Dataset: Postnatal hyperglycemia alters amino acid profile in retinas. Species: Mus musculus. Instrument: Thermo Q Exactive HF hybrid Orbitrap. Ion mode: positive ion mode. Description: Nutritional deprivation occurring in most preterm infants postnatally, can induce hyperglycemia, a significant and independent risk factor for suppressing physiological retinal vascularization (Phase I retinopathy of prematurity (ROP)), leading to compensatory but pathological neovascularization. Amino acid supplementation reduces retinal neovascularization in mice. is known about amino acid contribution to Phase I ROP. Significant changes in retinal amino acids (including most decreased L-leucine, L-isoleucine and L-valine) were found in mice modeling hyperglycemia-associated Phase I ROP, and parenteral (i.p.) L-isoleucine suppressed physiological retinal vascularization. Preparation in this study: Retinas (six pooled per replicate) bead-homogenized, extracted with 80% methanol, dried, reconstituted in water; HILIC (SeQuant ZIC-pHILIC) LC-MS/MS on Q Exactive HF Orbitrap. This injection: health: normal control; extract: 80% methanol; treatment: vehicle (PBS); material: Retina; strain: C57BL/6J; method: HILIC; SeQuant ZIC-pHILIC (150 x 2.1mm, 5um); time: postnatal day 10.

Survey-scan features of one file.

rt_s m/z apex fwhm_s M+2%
958 130.0865 7.1e4 22 -
959 177.0870 3.8e5 21 -
959 84.0815 4.3e4 20 -
959 523.9983 4.1e4 46 -
961 250.0378 2.2e5 18 -
961 272.0197 4.7e4 18 -
961 405.0094 3.6e4 17 -
962 598.0686 1.5e5 18 -
962 603.0239 8.0e4 18 -
962 175.1029 4.1e4 20 -
968 203.2034 5.6e4 11 -
968 625.0063 4.7e4 17 -
968 422.0360 3.1e4 18 -
969 203.0989 5.8e4 15 -
970 247.1399 3.1e4 21 -
972 204.1475 8.8e4 22 -
976 142.9481 3.9e5 106 -
977 203.0970 6.7e4 15 -
977 146.1652 6.0e4 92 -
977 217.9501 3.5e4 105 -
979 120.9726 3.1e4 65 -
980 203.2031 3.7e4 11 -
983 242.9072 4.6e4 88 -
984 106.9720 3.4e4 48 -
986 262.9067 6.8e4 98 -
987 164.9301 2.7e5 90 -
990 76.0764 1.7e5 26 -
991 359.2403 3.0e4 79 -
993 234.9177 4.7e4 54 -
993 144.9276 4.1e4 65 -
994 214.6469 1.2e5 22 -
994 186.9119 6.7e4 79 -
995 202.9215 4.9e4 46 -
995 186.9440 3.5e4 57 -
995 105.1028 3.1e4 88 -
997 168.9460 9.7e4 62 -
997 140.0374 3.7e4 29 -
998 226.9043 3.2e4 69 -
1001 185.6301 4.7e4 25 -
1001 203.9556 3.2e4 85 -
1002 122.0066 3.7e4 82 -
1002 370.2528 3.5e4 28 -
1005 185.1285 2.7e5 22 -
1008 369.2495 1.9e5 28 -
1009 218.1499 4.6e4 17 -
1011 464.0178 7.6e4 10 -
1011 410.0045 4.8e4 11 -
1011 485.9996 3.3e4 11 -
1012 273.1476 7.2e4 12 -
1013 213.0947 4.4e4 6 -
1015 357.2492 2.7e5 25 -
1015 321.9701 1.1e5 17 -
1016 189.2077 5.4e4 19 -
1016 212.1520 3.9e4 19 -
1018 179.1284 3.0e5 25 -
1018 84.0814 4.1e4 25 -
1019 322.1800 2.2e5 11 -
1019 130.0864 8.5e4 23 -
1019 194.0845 8.2e4 27 -
1019 189.2062 8.0e4 18 -
1019 212.1502 5.3e4 16 -
1019 665.4414 3.7e4 12 -
1019 256.1653 3.2e4 50 -
1019 367.2625 3.1e4 14 -
1019 156.0291 3.0e4 11 -
1021 194.0447 3.9e5 12 -
1021 184.0733 3.7e5 25 -
1021 286.0555 3.3e5 12 -
1021 258.0606 3.1e5 14 -
1021 425.1399 2.9e5 15 -
1021 212.0553 2.6e5 12 -
1021 687.1110 2.1e5 18 -
1021 986.1987 2.1e5 12 12
1021 130.0500 1.8e5 19 -
1021 338.3415 1.6e5 271 -
1021 240.0501 1.2e5 12 -
1021 681.1029 8.2e4 14 -
1021 148.0604 6.9e4 25 -
1021 981.2431 6.4e4 10 -
1021 401.0500 6.2e4 22 -
1021 176.0342 5.8e4 11 -
1021 643.1466 5.5e4 10 -
1021 212.0387 5.4e4 18 -
1021 284.1966 4.5e4 29 -
1021 190.1566 4.5e4 19 -
1021 138.0186 4.4e4 11 -
1021 222.0395 3.9e4 12 -
1021 664.8215 3.7e4 12 -
1021 233.1494 3.5e4 18 -
1021 385.7164 3.3e4 23 -
1022 492.1823 1.4e5 15 -
1022 421.1814 1.3e5 15 -
1022 84.0450 1.1e5 15 -
1022 400.0542 4.7e4 15 -
1022 149.0233 3.7e4 629 -
1022 166.0498 3.7e4 16 -
1022 214.0990 3.6e4 19 -
1022 103.0871 3.6e4 30 -
1023 268.0449 4.1e4 14 -
1025 239.1388 1.4e5 593 -
